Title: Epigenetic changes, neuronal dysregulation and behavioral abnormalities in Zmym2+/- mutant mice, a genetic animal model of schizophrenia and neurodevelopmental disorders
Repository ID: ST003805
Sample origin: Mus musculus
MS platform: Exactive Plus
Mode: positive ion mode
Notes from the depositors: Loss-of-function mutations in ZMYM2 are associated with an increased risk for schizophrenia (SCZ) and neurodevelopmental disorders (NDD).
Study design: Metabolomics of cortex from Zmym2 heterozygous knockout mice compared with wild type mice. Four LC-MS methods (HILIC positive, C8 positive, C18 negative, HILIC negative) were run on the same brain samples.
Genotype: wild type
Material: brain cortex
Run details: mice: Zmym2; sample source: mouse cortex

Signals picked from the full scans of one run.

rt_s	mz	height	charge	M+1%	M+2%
736	926.817	4.1e5	1	64	23
736	931.773	2.7e5	1	78	26
736	940.832	1.1e5	1	62	-
736	947.746	1.0e5	1	68	36
739	916.832	2.7e5	1	63	24
739	869.757	1.9e5	1	61	18
739	923.746	2.6e5	1	63	32
741	357.300	7.8e4	-	-	-
742	873.731	5.2e5	1	62	26
742	866.817	6.6e5	1	62	21
745	952.833	8.8e4	-	-	-
748	892.833	4.7e5	1	56	20
748	899.746	4.0e5	1	61	26
751	928.833	3.1e5	1	71	24
751	942.848	8.3e4	1	68	-
751	933.788	2.3e5	1	69	25
751	949.762	9.4e4	1	67	-
752	329.159	1.3e5	-	-	-
753	871.772	1.2e5	-	-	-
753	841.762	7.5e4	-	-	-
754	904.833	4.5e5	-	-	-
754	909.788	3.2e5	1	61	-
754	918.848	1.1e5	1	71	-
754	925.762	1.1e5	1	64	35
754	675.605	1.1e5	-	-	-
754	872.775	7.1e4	-	-	-
755	905.836	2.5e5	1	39	-
757	316.285	8.7e4	-	-	-
758	365.105	1.2e5	-	-	-
760	236.081	7.2e4	-	-	-
761	286.274	7.6e4	-	-	-
764	885.788	4.9e5	1	64	23
764	894.848	2.3e5	1	62	19
765	901.763	2.2e5	1	64	27
768	760.585	1.9e5	-	-	-
768	734.570	1.2e5	-	-	-
770	927.778	7.1e4	-	-	-
771	906.849	2.2e5	1	63	25
771	911.804	1.7e5	1	62	24
771	920.865	7.3e4	-	-	-
772	843.777	7.3e4	-	-	-
777	425.215	3.1e5	-	-	-
778	668.347	1.1e5	-	-	-
780	272.295	1.7e5	-	-	-
782	332.316	1.3e5	-	-	-
783	329.005	9.3e4	-	-	-
787	659.288	7.3e4	-	-	-
787	236.084	8.3e4	-	-	-
787	227.040	9.5e4	-	-	-
788	393.298	8.3e4	-	-	-
789	413.266	5.9e5	1	27	-
789	429.240	5.3e5	-	-	-
789	220.166	9.8e4	-	-	-
789	425.287	9.1e4	-	-	-
790	908.864	1.6e5	1	63	22
790	913.819	1.3e5	1	60	-
790	377.268	8.0e4	-	-	-
791	422.326	1.7e5	-	-	-
795	330.969	7.4e4	-	-	-
796	324.252	9.2e4	-	-	-
796	319.928	8.0e4	-	-	-
796	386.238	7.1e4	-	-	-
797	279.159	1.2e5	-	-	-
798	402.358	1.4e5	-	-	-
798	343.212	1.2e5	-	-	-
798	242.949	8.4e4	-	-	-
798	242.212	8.0e4	-	-	-
800	239.148	8.2e4	-	-	-
800	400.936	9.0e4	-	-	-
801	317.324	4.8e5	-	-	-
801	236.062	7.9e4	-	-	-
803	934.879	8.9e4	-	-	-
804	244.263	3.6e5	-	-	-
804	365.277	9.1e4	-	-	-
804	308.987	7.1e4	-	-	-
804	384.941	7.8e4	-	-	-
805	922.880	9.7e4	1	68	-
805	262.982	1.1e5	-	-	-
806	426.218	7.8e4	-	-	-
807	434.170	1.3e5	-	-	-
809	312.058	1.5e5	-	-	-
810	296.921	1.1e5	-	-	-
810	316.953	2.2e5	-	-	-
810	310.237	2.0e5	-	-	-
811	435.278	7.2e4	-	-	-
812	310.936	1.2e5	-	-	-
812	364.256	2.0e5	-	-	-
812	380.045	7.1e4	-	-	-
813	278.976	1.7e5	-	-	-
813	388.254	7.8e4	-	-	-
813	252.045	4.4e5	-	-	-
813	304.284	2.3e5	-	-	-
813	385.235	2.0e5	-	-	-
813	468.924	7.5e4	-	-	-
814	290.296	1.1e5	-	-	-
814	414.951	8.7e4	-	-	-
814	356.909	8.3e4	-	-	-
814	438.913	9.1e4	-	-	-
815	226.951	3.8e5	-	-	-
815	238.067	5.4e5	-	-	-
815	248.966	3.3e5	-	-	-
815	394.295	2.3e5	1	28	-
815	245.132	2.3e5	-	-	-
815	346.964	2.1e5	-	-	-
816	434.275	2.8e5	-	-	-
816	288.922	2.6e5	-	-	-
816	364.908	9.8e4	-	-	-
816	259.066	8.6e4	-	-	-
816	234.950	3.6e5	-	-	-
816	360.324	2.1e5	-	-	-
816	378.924	8.9e4	-	-	-
816	304.059	8.0e4	-	-	-
816	220.934	1.3e5	-	-	-
817	330.068	7.4e4	-	-	-
817	228.933	1.1e5	-	-	-
818	936.896	1.1e5	1	64	-
818	432.281	7.2e4	-	-	-
818	337.272	7.2e4	-	-	-
818	298.042	9.9e4	-	-	-
818	941.851	7.8e4	-	-	-
818	287.081	7.6e4	-	-	-
818	264.960	1.4e5	-	-	-
818	236.059	8.5e4	-	-	-
819	245.051	9.1e4	-	-	-
819	284.993	1.7e5	-	-	-
820	302.938	3.8e5	-	-	-
820	370.925	1.2e5	-	-	-
820	241.000	7.2e4	-	-	-
821	270.978	6.6e5	-	-	-
821	332.948	2.0e5	-	-	-
821	360.980	8.1e4	-	-	-
821	238.078	7.6e4	-	-	-
821	240.967	2.3e5	-	-	-
822	369.384	1.9e5	-	-	-
826	315.004	2.8e5	-	-	-
839	331.994	8.9e4	-	-	-
850	430.889	9.6e4	-	-	-
850	357.147	8.0e4	-	-	-
852	407.313	7.3e4	-	-	-
852	362.899	1.2e5	-	-	-
852	277.922	9.8e4	-	-	-
854	335.165	9.8e4	-	-	-
854	349.181	8.1e4	-	-	-
854	311.126	1.1e5	-	-	-
855	285.058	8.8e4	-	-	-
855	236.067	7.3e4	-	-	-
857	280.102	1.9e5	-	-	-
858	344.226	1.6e5	-	-	-
858	356.883	1.4e5	-	-	-
858	460.294	8.0e4	-	-	-
859	358.241	7.7e4	-	-	-
859	330.210	1.3e5	1	22	-
860	468.390	7.8e4	-	-	-
860	734.570	1.5e5	1	52	-
860	760.585	1.4e5	1	47	-
860	424.363	1.1e5	-	-	-
860	380.337	8.5e4	-	-	-
862	263.934	9.4e4	-	-	-
862	231.908	1.4e5	-	-	-
862	245.924	1.2e5	-	-	-
862	313.911	9.4e4	-	-	-
862	643.528	1.0e5	1	38	-
863	665.512	7.9e4	-	-	-
863	299.895	7.1e4	-	-	-
863	272.959	1.1e5	-	-	-
863	553.460	7.3e4	1	41	-
863	258.944	1.5e5	-	-	-
863	375.881	7.7e4	-	-	-
864	298.042	2.0e5	-	-	-
864	426.879	1.4e5	-	-	-
864	256.965	1.3e5	-	-	-
864	388.902	7.3e4	-	-	-
864	242.949	6.9e5	1	6	1
864	358.891	3.7e5	1	7	-
864	260.959	2.9e5	-	-	-
864	246.944	2.4e5	-	-	-
864	344.876	2.3e5	-	-	-
864	310.936	2.0e5	1	8	-
864	282.905	1.7e5	-	-	-
864	274.975	1.4e5	-	-	-
864	386.923	1.1e5	-	-	-
864	412.863	7.8e4	-	-	-
865	372.907	2.9e5	1	9	-
865	312.058	2.4e5	-	-	-
865	402.918	9.3e4	-	-	-
865	488.849	1.4e5	-	-	-
865	296.921	3.1e5	-	-	-
865	502.865	1.2e5	1	11	-
865	474.834	8.7e4	-	-	-
866	246.906	8.1e4	-	-	-
866	252.045	2.5e5	1	11	8
866	440.895	1.0e5	-	-	-
866	246.206	8.1e4	-	-	-
868	836.544	1.7e5	1	54	-
880	278.232	1.3e5	-	-	-
881	734.569	8.5e4	-	-	-
881	760.585	8.3e4	1	42	-
